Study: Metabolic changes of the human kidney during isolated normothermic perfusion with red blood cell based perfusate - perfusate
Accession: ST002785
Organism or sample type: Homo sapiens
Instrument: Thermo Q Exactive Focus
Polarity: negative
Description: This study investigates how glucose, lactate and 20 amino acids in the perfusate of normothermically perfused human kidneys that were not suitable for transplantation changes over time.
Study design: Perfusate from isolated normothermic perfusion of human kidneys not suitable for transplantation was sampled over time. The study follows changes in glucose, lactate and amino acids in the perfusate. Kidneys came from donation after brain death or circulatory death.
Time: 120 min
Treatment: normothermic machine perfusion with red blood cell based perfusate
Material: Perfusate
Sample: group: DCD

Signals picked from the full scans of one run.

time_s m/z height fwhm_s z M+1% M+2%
1107 384.903 3.3e4 43 - - -
1108 412.825 4.2e4 43 - - -
1108 151.040 3.5e4 319 - - -
1108 125.900 3.3e4 4 - - -
1109 175.015 3.0e4 4 - - -
1109 324.937 7.0e4 84 - - -
1109 130.060 3.1e4 27 - - -
1110 175.020 7.8e4 7 - - -
1110 115.040 1.3e5 78 - - -
1110 119.000 5.3e4 12 - - -
1112 76.970 7.3e4 7 - - -
1112 335.848 4.1e4 34 - - -
1112 294.831 3.0e4 66 - - -
1113 173.071 5.5e4 406 - - -
1113 174.892 3.4e4 3 - - -
1113 78.958 1.2e5 29 - - -
1113 159.077 2.9e4 3 - - -
1114 125.900 3.3e4 3 - - -
1114 148.973 3.9e4 167 - - -
1114 420.924 3.1e4 47 - - -
1115 125.900 3.3e4 3 - - -
1116 76.970 8.0e4 5 - - -
1116 245.015 1.1e5 319 - - -
1116 202.035 3.9e4 178 - - -
1117 228.003 1.0e5 279 - - -
1117 313.900 5.1e4 43 - - -
1119 125.900 3.8e4 4 - - -
1119 334.848 2.1e5 74 - - -
1119 114.936 4.6e4 102 - - -
1120 216.853 8.6e4 92 - - -
1120 136.991 7.3e4 171 - - -
1120 156.012 6.2e4 402 - - -
1121 125.900 3.6e4 4 - - -
1121 256.938 3.1e4 42 - - -
1121 92.034 2.5e5 13 - - -
1122 749.124 3.1e4 63 - - -
1122 79.956 3.0e4 7 - - -
1122 122.024 3.9e4 51 - - -
1124 125.900 3.7e4 5 - - -
1125 140.986 1.1e5 80 - - -
1125 196.895 9.0e4 210 - - -
1125 157.005 1.1e5 434 - - -
1125 78.959 6.1e4 6 - - -
1125 353.858 5.6e4 39 - - -
1125 372.867 4.3e4 37 - - -
1125 467.047 4.0e4 43 - - -
1126 332.083 1.7e5 443 - - -
1126 408.888 9.9e4 46 - - -
1126 254.930 7.1e4 52 - - -
1126 390.877 7.0e4 44 1 21 -
1126 266.908 3.2e4 51 - - -
1126 348.103 1.3e5 459 - - -
1126 175.016 6.1e4 3 - - -
1127 235.922 1.2e5 50 - - -
1127 76.970 1.0e5 6 - - -
1127 368.943 6.8e4 57 - - -
1127 168.980 1.6e5 353 - - -
1127 430.836 7.2e4 42 - - -
1128 167.987 4.7e4 204 - - -
1128 356.907 4.5e4 46 1 27 -
1128 428.910 4.0e4 38 - - -
1129 236.920 9.4e4 47 - - -
1129 306.926 3.5e4 42 - - -
1130 174.893 6.1e4 8 - - -
1130 158.951 3.9e4 6 - - -
1130 119.001 5.1e4 19 - - -
1131 254.938 4.3e4 62 - - -
1131 298.894 4.1e4 41 - - -
1131 175.017 5.8e4 7 - - -
1131 78.959 5.3e4 25 - - -
1131 125.900 3.8e4 8 - - -
1132 174.895 6.0e4 6 - - -
1132 118.999 4.9e4 11 - - -
1133 294.993 9.6e4 53 - - -
1133 156.005 1.8e5 496 - - -
1133 216.912 3.0e4 29 - - -
1134 92.034 2.1e5 67 - - -
1134 297.152 2.9e4 36 - - -
1134 167.983 2.1e5 366 - - -
1134 188.059 4.3e4 137 - - -
1134 288.949 3.4e4 42 - - -
1136 119.001 4.9e4 4 - - -
1136 294.889 1.4e5 56 - - -
1136 349.098 9.2e4 194 1 16 -
1136 125.900 4.2e4 6 - - -
1136 314.897 3.5e4 42 - - -
1137 331.910 8.5e4 49 - - -
1137 253.932 1.0e5 49 - - -
1137 119.069 5.1e4 9 - - -
1137 96.976 3.0e4 75 - - -
1138 76.970 9.7e4 8 - - -
1139 174.899 4.5e4 24 - - -
1139 95.980 2.1e5 211 - - -
1139 79.956 3.4e4 7 - - -
1139 96.960 9.8e4 56 - - -
1140 344.997 5.8e4 39 - - -
1140 118.999 4.9e4 9 - - -
1142 285.919 6.8e4 69 - - -
1142 174.893 4.5e4 6 - - -
1142 388.893 4.2e4 52 - - -
